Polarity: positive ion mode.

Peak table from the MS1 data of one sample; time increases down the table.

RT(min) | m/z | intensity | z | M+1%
3.63 | 863.094 | 6.9e3 | - | -
3.63 | 665.294 | 6.3e3 | 2 | 97
3.63 | 521.859 | 5.0e3 | - | -
3.63 | 532.639 | 4.7e3 | - | -
3.63 | 312.152 | 4.4e3 | - | -
3.63 | 869.767 | 4.4e3 | - | -
3.63 | 661.807 | 3.6e3 | - | -
3.63 | 881.400 | 3.5e3 | 3 | 168
3.63 | 521.653 | 3.5e3 | - | -
3.63 | 522.254 | 3.4e3 | - | -
3.63 | 770.918 | 3.1e3 | - | -
3.64 | 231.907 | 6.1e3 | - | -
3.64 | 736.399 | 1.1e4 | 2 | 51
3.64 | 736.146 | 6.9e3 | 2 | 136
3.64 | 781.588 | 4.1e3 | - | -
3.64 | 257.975 | 4.0e3 | - | -
3.65 | 796.767 | 7.2e3 | 2 | 51
3.65 | 796.602 | 5.6e3 | 3 | 120
3.65 | 781.797 | 5.4e3 | - | -
3.65 | 797.094 | 5.0e3 | - | -
3.65 | 234.203 | 4.5e3 | - | -
3.65 | 781.991 | 4.4e3 | - | -
3.65 | 956.115 | 3.6e3 | - | -
3.65 | 782.199 | 3.1e3 | - | -
3.66 | 167.548 | 4.2e3 | - | -
3.66 | 177.955 | 5.2e3 | - | -
3.67 | 799.440 | 5.3e3 | - | -
3.67 | 958.722 | 4.1e3 | - | -
3.67 | 115.960 | 3.3e3 | - | -
3.67 | 799.110 | 8.3e3 | 2 | 52
3.67 | 272.933 | 7.8e3 | - | -
3.67 | 798.945 | 4.9e3 | 3 | 148
3.67 | 218.151 | 4.7e3 | - | -
3.67 | 273.955 | 4.3e3 | - | -
3.67 | 958.919 | 4.1e3 | - | -
3.67 | 959.127 | 3.1e3 | - | -
3.68 | 696.702 | 2.0e4 | 3 | 122
3.68 | 532.516 | 1.3e4 | - | -
3.68 | 718.683 | 1.2e4 | 3 | 127
3.68 | 255.945 | 1.2e4 | - | -
3.68 | 737.237 | 1.1e4 | 3 | 104
3.68 | 532.264 | 9.2e3 | 2 | 82
3.68 | 532.764 | 8.2e3 | - | -
3.68 | 885.078 | 7.2e3 | - | -
3.68 | 704.027 | 7.1e3 | 3 | 121
3.68 | 737.735 | 7.0e3 | - | -
3.68 | 798.936 | 5.1e3 | 3 | 143
3.68 | 711.364 | 3.8e3 | - | -
3.68 | 533.016 | 3.6e3 | - | -
3.68 | 958.522 | 3.4e3 | - | -
3.68 | 737.407 | 1.3e4 | - | -
3.68 | 884.675 | 1.2e4 | - | -
3.68 | 709.351 | 1.1e4 | 3 | 135
3.68 | 532.269 | 1.1e4 | 2 | 71
3.68 | 884.482 | 1.0e4 | - | -
3.68 | 884.881 | 9.8e3 | - | -
3.68 | 737.066 | 5.4e3 | 1 | 43
3.68 | 884.283 | 4.0e3 | - | -
3.68 | 743.726 | 3.5e3 | 3 | 77
3.68 | 255.010 | 3.4e3 | - | -
3.69 | 885.283 | 4.6e3 | - | -
3.71 | 255.942 | 1.2e4 | - | -
3.72 | 903.906 | 3.4e3 | 2 | 87
3.72 | 218.977 | 3.5e3 | - | -
3.73 | 126.990 | 4.3e3 | - | -
3.73 | 913.655 | 3.3e3 | 2 | 93
3.73 | 912.984 | 5.0e3 | - | -
3.74 | 659.346 | 7.1e3 | 2 | 78
3.74 | 452.548 | 4.4e3 | - | -
3.74 | 913.237 | 4.3e3 | - | -
3.74 | 257.979 | 3.9e3 | - | -
3.74 | 758.559 | 3.6e3 | - | -
3.74 | 810.923 | 3.3e3 | 2 | 76
3.74 | 678.320 | 3.9e3 | 2 | 85
3.74 | 218.974 | 3.6e3 | - | -
3.75 | 337.225 | 3.4e3 | - | -
3.75 | 452.882 | 3.2e3 | - | -
3.76 | 326.084 | 5.0e3 | - | -
3.76 | 236.999 | 5.4e3 | - | -
3.76 | 218.151 | 5.1e3 | - | -
3.77 | 318.205 | 3.2e3 | - | -
3.77 | 914.298 | 1.6e4 | - | -
3.77 | 913.689 | 5.0e3 | - | -
3.77 | 773.413 | 3.9e3 | - | -
3.78 | 914.090 | 1.6e4 | - | -
3.78 | 761.744 | 1.5e4 | 3 | 115
3.78 | 913.895 | 1.4e4 | - | -
3.78 | 761.584 | 1.1e4 | 3 | 174
3.78 | 768.237 | 5.1e3 | 3 | 75
3.78 | 768.068 | 4.7e3 | 2 | 82
3.78 | 773.427 | 4.2e3 | - | -
3.78 | 921.686 | 4.2e3 | - | -
3.78 | 914.099 | 1.6e4 | - | -
3.78 | 914.499 | 1.1e4 | - | -
3.78 | 914.695 | 5.2e3 | - | -
3.78 | 762.579 | 4.5e3 | - | -
3.78 | 918.495 | 3.4e3 | - | -
3.79 | 766.698 | 5.7e3 | 3 | 130
3.80 | 255.945 | 1.2e4 | - | -
3.80 | 272.936 | 6.9e3 | - | -
